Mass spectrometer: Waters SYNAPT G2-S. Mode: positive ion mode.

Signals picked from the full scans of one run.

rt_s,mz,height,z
34,191.077,7.9e3,-
37,191.041,1.1e4,1
37,169.986,9.5e3,-
37,219.026,9.2e3,-
38,203.053,1.8e5,-
38,118.087,9.2e3,-
38,427.094,4.2e3,-
38,449.076,3.6e3,-
40,144.102,4.2e4,1
40,164.930,6.6e3,-
42,217.069,3.3e4,-
44,307.083,5.3e4,2
44,308.089,2.9e4,-
44,130.050,2.2e4,-
44,484.116,2.2e4,1
44,215.016,1.7e4,1
44,355.074,1.7e4,1
44,275.567,1.1e4,2
44,298.570,9.9e3,2
44,165.055,9.6e3,-
44,248.150,7.9e3,1
44,158.118,7.9e3,-
44,182.081,7.8e3,-
44,179.049,7.5e3,-
44,218.139,5.6e3,-
44,269.567,4.2e3,-
44,409.084,3.6e3,-
46,120.081,4.4e4,1
46,166.087,6.8e3,1
46,103.055,4.3e3,-
109,188.071,8.7e3,1
109,146.060,3.8e3,1
110,120.081,1.1e4,1
162,232.154,5.2e3,1
164,188.071,3.2e4,1
164,146.060,1.3e4,1
164,144.081,4.1e3,1
200,261.131,4.2e3,1
228,305.157,1.3e4,1
252,349.183,1.9e4,1
